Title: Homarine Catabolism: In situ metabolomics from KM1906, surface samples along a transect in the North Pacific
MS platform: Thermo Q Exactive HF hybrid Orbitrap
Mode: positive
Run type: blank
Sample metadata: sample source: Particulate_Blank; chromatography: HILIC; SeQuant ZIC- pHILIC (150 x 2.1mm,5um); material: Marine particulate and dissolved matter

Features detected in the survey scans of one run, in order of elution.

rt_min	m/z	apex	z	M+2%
19.55	368.959	4.2e4	-	-
19.55	183.033	4.2e4	-	-
19.55	85.052	4.2e4	-	-
19.55	336.326	3.3e4	-	-
19.55	105.034	3.2e4	-	-
19.55	199.054	2.9e4	-	-
19.56	285.975	3.6e4	-	-
19.56	99.971	3.3e4	-	-
19.58	96.958	9.7e4	-	-
19.58	239.985	9.1e4	-	-
19.58	73.077	5.4e4	-	-
19.58	227.511	4.8e4	-	-
19.58	497.920	4.7e4	-	-
19.58	343.296	3.9e4	-	-
19.58	120.056	3.9e4	-	-
19.58	227.024	3.8e4	-	-
19.58	159.065	3.7e4	-	-
19.59	352.981	7.6e4	1	-
19.59	199.170	4.2e4	-	-
19.59	206.934	3.2e4	-	-
19.59	97.065	2.9e4	-	-
19.59	117.989	2.7e4	-	-
19.61	91.030	3.8e4	-	-
19.61	144.139	3.3e4	-	-
19.61	171.138	3.1e4	-	-
19.61	169.122	2.8e4	-	-
19.61	225.984	2.8e4	-	-
19.61	112.076	2.8e4	-	-
19.61	213.972	2.7e4	-	-
19.61	198.149	2.6e4	-	-
19.62	502.916	5.0e4	-	-
19.62	424.264	3.1e4	-	-
19.64	123.394	4.0e4	-	-
19.64	137.056	3.3e4	-	-
19.64	118.986	2.9e4	-	-
19.65	236.113	7.8e4	-	-
19.65	188.924	5.0e4	-	-
19.65	105.045	4.5e4	-	-
19.65	141.114	4.4e4	-	-
19.65	136.062	3.7e4	-	-
19.65	116.953	3.1e4	-	-
19.65	253.953	3.0e4	-	-
19.65	130.086	2.8e4	-	-
19.65	371.992	2.7e4	-	-
19.65	102.067	2.4e4	-	-
19.67	142.048	6.0e4	-	-
19.67	219.990	3.2e4	-	-
19.67	262.050	3.1e4	-	-
19.67	174.993	3.0e4	-	-
19.67	470.939	2.6e4	-	-
19.68	183.036	4.6e4	-	-
19.68	104.050	3.8e4	-	-
19.68	242.996	3.7e4	-	-
19.68	239.964	3.5e4	-	-
19.68	121.966	2.8e4	-	-
19.68	382.959	2.5e4	-	-
19.70	397.972	4.9e4	-	-
19.70	199.181	3.4e4	-	-
19.70	83.039	3.2e4	-	-
19.71	503.913	5.3e4	-	-
19.71	543.942	4.6e4	-	-
19.71	81.521	3.8e4	-	-
19.73	238.988	8.4e4	-	-
19.73	123.549	2.5e4	-	-
19.74	97.077	4.0e4	-	-
19.74	279.002	3.6e4	-	-
19.74	179.054	3.4e4	-	-
19.74	73.066	3.1e4	-	-
19.74	217.982	2.6e4	-	-
19.76	185.026	8.9e4	-	-
19.76	99.532	7.4e4	-	-
19.76	101.071	6.1e4	-	-
19.76	196.961	3.1e4	-	-
19.76	84.064	3.1e4	-	-
19.76	104.108	2.8e4	-	-
19.78	227.508	4.7e4	-	-
19.78	229.073	4.1e4	-	-
19.78	175.990	3.9e4	-	-
19.78	74.531	3.3e4	-	-
19.78	371.993	3.1e4	-	-
19.78	229.950	3.1e4	-	-
19.79	216.095	6.2e4	-	-
19.79	126.035	5.7e4	-	-
19.79	289.984	4.6e4	-	-
19.79	98.990	3.7e4	-	-
19.79	136.997	3.5e4	-	-
19.81	647.885	4.9e4	-	-
19.81	497.919	3.3e4	-	-
19.81	628.910	3.0e4	-	-
19.82	116.989	9.9e4	-	-
19.82	542.941	7.2e4	-	-
19.82	454.961	4.8e4	-	-
19.82	122.689	4.1e4	-	-
19.82	301.952	3.2e4	-	-
19.82	74.033	3.0e4	-	-
19.82	121.966	2.8e4	-	-
19.82	142.061	2.7e4	-	-
19.84	523.896	4.4e4	-	-
19.84	649.884	4.4e4	-	-
19.84	626.910	3.1e4	-	-
19.84	603.894	3.0e4	-	-
19.85	115.012	2.9e4	-	-
19.85	87.056	2.6e4	-	-
19.87	179.997	6.4e4	-	-
19.87	142.048	5.9e4	-	-
19.87	229.199	3.5e4	-	-
19.87	71.030	3.3e4	-	-
19.87	475.935	3.3e4	-	-
19.88	141.014	4.0e4	-	-
19.90	195.975	1.0e5	-	-
19.90	137.984	8.5e4	-	-
19.90	496.918	7.1e4	-	-
19.90	285.975	3.2e4	-	-
19.90	236.953	3.0e4	-	-
19.90	238.035	3.0e4	-	-
19.91	99.988	4.4e4	-	-
19.91	91.030	3.2e4	-	-
19.93	260.009	5.1e4	-	-
19.93	183.078	4.5e4	-	-
19.93	343.296	4.4e4	-	-
19.93	126.066	3.7e4	-	-
19.93	106.038	3.6e4	-	-
19.93	251.985	3.6e4	-	-
19.93	142.123	3.2e4	-	-
19.94	183.033	4.0e4	-	-
19.94	426.948	3.5e4	-	-
19.94	169.122	3.0e4	-	-
19.96	415.982	6.7e4	-	-
19.96	242.996	4.2e4	-	-
19.96	360.181	3.7e4	-	-
19.96	605.894	3.5e4	-	-
19.96	179.054	2.9e4	-	-
19.96	130.086	2.5e4	-	-
19.97	245.096	9.0e4	-	-
19.97	499.952	5.7e4	-	-
19.97	227.510	5.6e4	-	-
19.97	120.973	4.7e4	-	-
19.97	175.990	4.5e4	-	-
19.97	118.986	3.3e4	-	-
19.99	184.075	5.2e4	-	-
19.99	316.000	4.6e4	-	-
19.99	213.973	3.7e4	-	-
19.99	167.062	3.5e4	-	-
19.99	456.959	3.4e4	-	-
19.99	290.269	3.2e4	-	-
19.99	105.075	2.7e4	-	-
20.00	353.936	5.7e4	-	-
20.00	544.939	5.4e4	-	-
20.00	123.067	3.3e4	-	-
20.00	87.056	3.1e4	-	-
20.02	89.060	3.3e4	-	-
20.03	242.000	4.2e4	-	-
20.03	171.138	3.5e4	-	-
20.03	603.894	3.3e4	-	-
20.03	648.887	3.2e4	-	-
20.05	327.001	5.4e4	-	-
20.05	161.013	4.1e4	-	-
20.05	134.964	3.7e4	-	-
20.06	99.041	5.3e4	-	-
20.06	133.967	3.0e4	-	-
20.06	192.062	2.7e4	-	-
20.06	228.233	2.5e4	-	-
20.08	398.968	5.1e4	-	-
20.08	350.017	4.6e4	-	-
20.08	229.199	3.7e4	-	-
20.08	98.097	3.1e4	-	-
20.08	604.896	2.6e4	-	-
20.09	165.051	6.5e4	-	-
20.09	475.935	3.7e4	-	-
20.09	144.139	2.6e4	-	-
20.11	215.019	5.0e4	-	-
20.11	228.019	4.7e4	-	-
20.11	261.006	4.0e4	-	-
20.11	426.949	2.9e4	-	-
20.11	196.961	2.8e4	-	-
20.12	229.950	3.7e4	-	-
20.12	99.971	3.2e4	-	-
20.12	470.939	2.9e4	-	-
20.12	104.108	2.8e4	-	-
20.12	314.147	2.7e4	-	-
20.14	85.077	4.8e4	-	-
20.14	343.154	4.8e4	-	-
20.14	122.072	4.4e4	-	-
20.14	156.138	4.3e4	-	-
20.14	206.934	4.1e4	-	-
20.14	241.155	3.7e4	-	-
20.14	225.984	3.6e4	-	-
20.14	236.953	3.3e4	-	-
20.15	60.058	8.3e4	-	-
20.15	497.919	5.5e4	-	-
20.15	199.053	4.1e4	-	-
20.15	208.967	3.6e4	-	-
20.15	99.067	3.4e4	-	-
20.17	73.077	6.9e4	-	-
20.17	157.134	2.8e4	-	-
20.17	102.536	2.8e4	-	-
20.18	127.017	3.4e4	-	-
20.18	199.169	3.4e4	-	-
20.18	603.894	3.1e4	-	-
20.18	155.107	2.5e4	-	-
